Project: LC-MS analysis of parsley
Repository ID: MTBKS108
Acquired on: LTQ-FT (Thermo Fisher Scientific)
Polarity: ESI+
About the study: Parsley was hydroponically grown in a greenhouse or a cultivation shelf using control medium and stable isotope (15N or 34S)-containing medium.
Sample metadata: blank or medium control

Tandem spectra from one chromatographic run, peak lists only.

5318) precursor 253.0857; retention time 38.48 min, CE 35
#M/Z, Rel. Int. (%)
102.9986, 5
108.9978, 9
128.8298, 6
134.1713, 10
147.9533, 6
149.9028, 5
151.0788, 62
152.0997, 9
167.0912, 5
175.0250, 17
176.9951, 13
182.1362, 8
194.9476, 36
195.9864, 7
196.9676, 33
199.2005, 4
208.1180, 13
209.1543, 9
211.0404, 9
211.9809, 22
217.0609, 8
218.2181, 7
222.2652, 5
225.1382, 43
232.2434, 6
235.0030, 100
238.0140, 19
241.0542, 15

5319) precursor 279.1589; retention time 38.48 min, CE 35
#M/Z, Rel. Int. (%)
148.9858, 33
166.9199, 47
176.1096, 4
197.2373, 4
201.2026, 8
204.7589, 100
216.9951, 6
233.2117, 8
237.0206, 8
237.9843, 10
261.0767, 36
263.0995, 6

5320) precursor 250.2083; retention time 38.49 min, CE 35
#M/Z, Rel. Int. (%)
114.9795, 9
115.9748, 19
136.1371, 24
172.9014, 21
174.0430, 70
176.1935, 7
180.0001, 10
193.0523, 4
204.0331, 8
209.0113, 100
215.2243, 4
223.0089, 5
226.9050, 24
231.9899, 33
233.2684, 11
234.2205, 7

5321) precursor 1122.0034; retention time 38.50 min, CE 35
#M/Z, Rel. Int. (%)
455.3534, 4
746.1279, 4
766.0859, 9
778.1395, 7
791.4025, 5
878.1246, 25
879.1459, 10
890.0867, 28
990.1932, 100
991.3197, 11

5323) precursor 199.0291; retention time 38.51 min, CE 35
#M/Z, Rel. Int. (%)
69.0399, 11
71.9645, 5
78.9884, 5
80.9521, 9
83.0770, 17
93.0574, 7
95.0163, 10
96.9933, 19
100.1353, 6
107.0795, 13
111.0102, 10
113.9939, 4
121.0113, 10
124.9551, 5
128.0901, 6
157.8896, 100
181.1438, 4

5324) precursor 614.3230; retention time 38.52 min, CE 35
#M/Z, Rel. Int. (%)
233.0984, 31
342.2368, 69
441.6828, 13
523.9652, 31
534.1789, 12
549.8510, 53
558.9581, 75
567.3672, 22
568.1613, 84
571.4268, 13
572.5349, 100
577.7543, 15
584.3564, 41
587.2316, 37
589.5212, 24
590.5197, 12
595.9673, 96
596.9709, 72
597.7466, 71
604.3002, 51

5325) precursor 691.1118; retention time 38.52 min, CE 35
#M/Z, Rel. Int. (%)
374.2615, 9
429.9821, 41
541.0023, 11
561.4095, 12
589.8751, 7
597.9223, 10
613.6829, 31
627.1733, 48
632.4395, 9
636.7551, 16
637.9713, 8
647.1223, 15
650.7943, 30
654.8677, 17
659.6354, 18
668.0615, 35
669.1855, 51
672.2067, 43
673.8293, 100
674.7247, 13
682.1009, 30

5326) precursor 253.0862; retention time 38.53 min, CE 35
#M/Z, Rel. Int. (%)
80.9622, 6
88.9040, 5
104.9329, 7
113.0614, 7
117.0440, 5
141.1346, 5
147.1647, 8
151.0181, 61
154.0532, 11
174.9286, 13
177.0299, 10
179.2008, 5
183.2260, 9
185.1180, 6
195.1590, 20
197.1653, 30
206.9922, 23
209.0372, 6
211.0509, 10
212.0185, 26
217.0519, 10
225.1621, 49
228.9554, 10
233.0926, 10
235.1420, 100
236.1836, 6
237.1182, 5
238.0763, 5

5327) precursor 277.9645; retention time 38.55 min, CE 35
#M/Z, Rel. Int. (%)
235.1707, 100
237.0490, 48
250.2083, 6
260.3187, 13
262.0975, 6

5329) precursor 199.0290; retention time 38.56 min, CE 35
#M/Z, Rel. Int. (%)
69.0274, 12
79.0084, 5
80.9745, 12
82.9498, 23
85.9635, 4
93.0711, 9
95.0009, 12
97.0140, 21
100.0383, 8
107.0199, 12
111.0616, 10
114.0563, 7
121.0882, 13
128.0605, 6
157.8999, 100
163.0670, 5
181.1289, 7

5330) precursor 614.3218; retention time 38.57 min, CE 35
#M/Z, Rel. Int. (%)
237.2126, 5
342.2699, 12
446.0745, 33
457.0281, 14
459.3098, 11
551.6364, 18
555.0681, 37
568.1663, 16
569.2609, 14
570.5911, 27
573.8137, 50
577.8969, 7
584.9029, 18
585.9909, 12
588.1899, 100
590.5880, 8
596.0207, 55
596.9028, 42
601.6935, 30
605.0327, 6
607.9066, 52

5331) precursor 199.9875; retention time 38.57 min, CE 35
#M/Z, Rel. Int. (%)
158.8731, 100

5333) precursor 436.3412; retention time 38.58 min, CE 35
#M/Z, Rel. Int. (%)
391.0446, 100
394.8626, 8
418.2431, 9

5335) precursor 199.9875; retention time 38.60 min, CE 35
#M/Z, Rel. Int. (%)
158.9429, 100

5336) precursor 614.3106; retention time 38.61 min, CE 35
#M/Z, Rel. Int. (%)
289.3157, 9
412.2681, 29
485.9852, 5
518.7373, 13
522.1991, 5
537.8886, 13
551.3089, 6
556.3788, 7
567.9542, 31
568.6641, 17
572.4902, 13
577.5259, 4
578.2405, 4
589.1429, 10
593.0252, 6
596.3358, 100
597.1507, 40
601.1609, 6
601.9805, 16

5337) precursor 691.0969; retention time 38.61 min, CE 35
#M/Z, Rel. Int. (%)
359.8035, 12
477.2061, 21
561.0865, 20
594.9467, 29
603.2181, 11
627.1382, 23
644.4831, 67
645.5472, 62
659.9547, 7
665.6061, 18
672.9874, 100

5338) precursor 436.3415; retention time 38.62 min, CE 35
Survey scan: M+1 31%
#M/Z, Rel. Int. (%)
149.0980, 5
391.0302, 100
395.0884, 13
419.1396, 7
427.2824, 6

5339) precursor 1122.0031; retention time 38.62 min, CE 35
#M/Z, Rel. Int. (%)
678.1793, 5
766.0986, 12
767.0414, 5
790.0698, 6
878.2168, 26
890.1840, 39
891.2803, 8
990.1215, 100
991.2319, 13

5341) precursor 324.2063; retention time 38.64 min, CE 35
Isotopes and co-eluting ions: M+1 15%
#M/Z, Rel. Int. (%)
268.1945, 100

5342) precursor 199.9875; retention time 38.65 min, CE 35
#M/Z, Rel. Int. (%)
158.8737, 100

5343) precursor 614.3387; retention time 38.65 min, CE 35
#M/Z, Rel. Int. (%)
283.1338, 25
297.9274, 32
403.8629, 51
463.9338, 28
468.5264, 50
506.9390, 10
507.8522, 41
527.7059, 19
552.2325, 11
554.9290, 10
567.7383, 100
570.4639, 41
571.2188, 24
575.8309, 71
577.9496, 45
584.1194, 40
590.2332, 17
593.3237, 57
596.4561, 86
597.4263, 12
600.1100, 21

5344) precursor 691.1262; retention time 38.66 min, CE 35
#M/Z, Rel. Int. (%)
325.0641, 16
511.1411, 18
574.9120, 31
597.2709, 51
601.1710, 6
612.0316, 30
631.7997, 23
636.9531, 11
644.7405, 100
646.6859, 47
647.8236, 19
672.3874, 17
673.0332, 44
673.7635, 37
676.9673, 22

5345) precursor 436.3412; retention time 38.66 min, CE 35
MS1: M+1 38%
#M/Z, Rel. Int. (%)
149.0015, 10
391.2037, 100
395.0222, 7
418.0618, 9

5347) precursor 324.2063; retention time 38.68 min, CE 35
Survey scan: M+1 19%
#M/Z, Rel. Int. (%)
268.1695, 100

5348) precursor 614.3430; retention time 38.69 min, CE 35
#M/Z, Rel. Int. (%)
304.9882, 9
355.1362, 9
357.3679, 20
408.9721, 7
450.4457, 22
459.2217, 7
464.3223, 17
500.2401, 13
504.9487, 7
518.6232, 9
521.3642, 11
530.4528, 9
549.2017, 18
555.5185, 12
568.1070, 61
589.7953, 24
590.8891, 11
594.1014, 30
594.8814, 9
595.8701, 100
596.5598, 57
597.2581, 33
600.0306, 5
610.9133, 7

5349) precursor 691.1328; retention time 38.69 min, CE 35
#M/Z, Rel. Int. (%)
553.1490, 11
557.3120, 10
577.1354, 5
591.1979, 5
597.4632, 18
610.0743, 18
632.5084, 9
645.0379, 59
647.9081, 27
649.9134, 26
657.8586, 25
663.2708, 20
664.5564, 9
672.8283, 100
673.4333, 14
681.8695, 18

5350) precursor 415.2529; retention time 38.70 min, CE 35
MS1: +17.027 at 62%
#M/Z, Rel. Int. (%)
133.0087, 100
159.1823, 5
177.0292, 65
184.2166, 8
219.2244, 23
221.1187, 60
238.9833, 7
253.0981, 6
265.1822, 35
283.2204, 28
302.1826, 31
303.3235, 7
309.3024, 38
327.2121, 80
332.3647, 6
342.9027, 10
352.9449, 14
371.1949, 62
373.8631, 21
379.3410, 12
384.3432, 4
386.6709, 14
391.6903, 8
396.4848, 32
397.3822, 55
398.9344, 6

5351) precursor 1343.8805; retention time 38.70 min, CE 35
#M/Z, Rel. Int. (%)
1323.2917, 23
1325.6184, 100

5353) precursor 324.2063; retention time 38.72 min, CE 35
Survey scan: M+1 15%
#M/Z, Rel. Int. (%)
268.1631, 100

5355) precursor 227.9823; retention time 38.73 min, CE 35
#M/Z, Rel. Int. (%)
186.9685, 100

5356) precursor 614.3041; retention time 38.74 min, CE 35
#M/Z, Rel. Int. (%)
228.0643, 21
343.0857, 13
490.8671, 13
549.3423, 52
556.3039, 21
567.9809, 19
572.4170, 24
586.6174, 18
588.6937, 33
593.8716, 6
596.1938, 67
597.5583, 13
599.1240, 100

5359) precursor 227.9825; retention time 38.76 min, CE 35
#M/Z, Rel. Int. (%)
186.8616, 100
210.2103, 4

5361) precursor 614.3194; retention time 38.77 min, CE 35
#M/Z, Rel. Int. (%)
257.9136, 8
285.1520, 5
463.0233, 8
520.8802, 22
525.1794, 8
552.8900, 5
559.7369, 9
568.2391, 19
571.1155, 13
572.9247, 92
577.3547, 83
578.1300, 15
596.1974, 100
597.0563, 46
602.7763, 9
604.0732, 20

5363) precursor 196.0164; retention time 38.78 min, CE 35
#M/Z, Rel. Int. (%)
88.8980, 6
138.0137, 100
139.1261, 19
151.1737, 5
154.9174, 83
178.1851, 4

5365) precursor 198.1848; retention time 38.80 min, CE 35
#M/Z, Rel. Int. (%)
66.9978, 13
68.9381, 46
70.9468, 7
72.0889, 26
78.9354, 29
81.0185, 54
82.9546, 90
85.0156, 10
86.0220, 21
93.0303, 50
94.9338, 40
97.0323, 100
100.1015, 22
106.9601, 52
109.1332, 18
110.9492, 31
114.0008, 28
120.9822, 56
124.1268, 7
125.0921, 20
128.0138, 22
135.0816, 12
139.1215, 7
142.0605, 7
157.0356, 68
163.1346, 13
180.1053, 34
181.1356, 12

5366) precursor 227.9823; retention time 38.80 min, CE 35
#M/Z, Rel. Int. (%)
186.9667, 100

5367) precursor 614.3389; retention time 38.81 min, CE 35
#M/Z, Rel. Int. (%)
236.0944, 31
289.2590, 30
335.3595, 48
408.4042, 21
453.3619, 18
459.2736, 15
500.1750, 27
505.8504, 12
510.0993, 78
523.7527, 13
527.1674, 35
541.9653, 65
544.0407, 32
549.9086, 14
551.2630, 7
557.2228, 39
568.4370, 7
569.1201, 23
570.5718, 37
573.2292, 32
577.8593, 48
580.9077, 63
585.0667, 94
587.0016, 21
595.0439, 96
596.0655, 62
597.2635, 100

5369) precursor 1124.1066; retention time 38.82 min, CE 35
#M/Z, Rel. Int. (%)
880.1493, 83
993.2383, 45
1071.1023, 53
1102.2915, 100

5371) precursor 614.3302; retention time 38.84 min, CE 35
#M/Z, Rel. Int. (%)
216.1205, 7
298.1910, 30
444.1849, 16
468.5336, 8
540.6514, 11
549.9133, 20
556.0472, 88
567.3809, 34
568.1640, 49
572.5266, 20
575.7574, 59
577.0247, 14
578.1351, 50
584.0469, 17
585.9313, 24
595.7877, 100
596.7414, 44

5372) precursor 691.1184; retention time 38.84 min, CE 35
#M/Z, Rel. Int. (%)
404.3033, 9
529.2073, 54
530.3154, 41
539.2616, 61
559.0845, 23
591.9523, 14
595.8739, 57
645.0349, 100
645.8594, 30
648.3862, 21
652.9000, 49
654.7833, 21
655.6641, 41
672.2682, 29
674.1097, 57
681.4388, 33

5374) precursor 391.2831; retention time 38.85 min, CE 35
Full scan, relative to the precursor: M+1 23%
#M/Z, Rel. Int. (%)
148.9861, 100
150.0686, 44
166.9748, 37
168.1132, 6
260.1642, 6
261.8478, 11
278.9935, 10
279.8427, 17
304.1702, 6
331.8411, 13
345.9575, 12
347.3068, 15
351.0602, 6
374.1112, 10
374.8987, 7

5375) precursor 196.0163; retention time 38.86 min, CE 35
#M/Z, Rel. Int. (%)
88.9654, 9
109.9715, 5
133.0782, 7
137.9743, 100
139.0872, 18
150.9155, 6
154.8949, 69
177.1223, 6
178.0503, 12

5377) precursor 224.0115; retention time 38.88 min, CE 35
#M/Z, Rel. Int. (%)
152.1859, 4
153.1235, 5
165.0826, 4
182.8724, 100
201.0005, 10
206.2446, 9
207.1646, 22
208.2069, 8

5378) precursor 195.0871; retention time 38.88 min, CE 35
#M/Z, Rel. Int. (%)
89.0171, 13
133.1128, 14
137.9675, 100
151.0707, 9
154.0118, 6
177.0513, 9

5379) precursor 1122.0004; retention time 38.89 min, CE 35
#M/Z, Rel. Int. (%)
665.9940, 4
677.8819, 4
778.2028, 20
779.0576, 6
789.9861, 5
878.0570, 37
879.2839, 8
890.2019, 14
891.2107, 5
990.1543, 100
991.1663, 5
1090.6365, 4

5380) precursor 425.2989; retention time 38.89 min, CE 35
#M/Z, Rel. Int. (%)
162.9780, 4
174.9172, 9
184.9487, 4
187.8976, 8
281.1950, 7
293.1442, 8
309.0406, 5
334.7760, 5
335.7579, 10
379.0484, 21
383.9139, 34
385.2520, 8
396.9040, 8
407.2367, 100

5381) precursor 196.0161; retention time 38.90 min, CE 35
#M/Z, Rel. Int. (%)
137.9842, 100
139.1326, 11
151.1368, 5
151.9991, 6
154.9290, 63
178.1778, 6
184.1867, 7

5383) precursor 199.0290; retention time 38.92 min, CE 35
#M/Z, Rel. Int. (%)
66.9528, 5
68.9850, 12
70.9965, 5
72.0651, 6
79.0059, 6
80.9610, 14
83.0747, 25
85.9763, 5
93.0784, 11
95.0545, 11
96.9950, 19
100.0157, 11
107.0628, 12
114.0330, 6
121.0609, 11
125.1503, 4
128.1467, 6
157.9339, 100
181.0693, 5

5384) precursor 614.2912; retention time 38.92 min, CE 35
#M/Z, Rel. Int. (%)
177.9400, 22
238.9820, 21
371.9369, 19
425.3702, 14
524.5984, 30
539.4525, 100
550.8163, 9
567.8462, 100
570.6005, 16
575.9360, 12
586.6611, 66
591.5916, 40
595.3752, 98
596.2722, 40
599.8741, 21

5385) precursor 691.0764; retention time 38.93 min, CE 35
#M/Z, Rel. Int. (%)
495.0738, 39
576.7154, 10
579.3652, 4
595.1402, 10
598.9611, 17
619.5476, 15
636.8717, 11
655.1417, 12
663.1019, 47
664.2669, 30
668.1826, 10
672.4506, 20
673.3217, 100
680.8014, 9
688.8427, 16

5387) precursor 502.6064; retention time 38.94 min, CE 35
#M/Z, Rel. Int. (%)
152.1597, 6
388.9234, 5
455.7190, 9
456.3869, 12
457.9319, 25
461.5324, 23
466.1427, 16
466.8947, 6
473.4695, 42
476.4658, 17
478.7445, 14
484.2296, 44
485.1714, 100
485.8857, 11
489.8965, 45
493.1848, 37
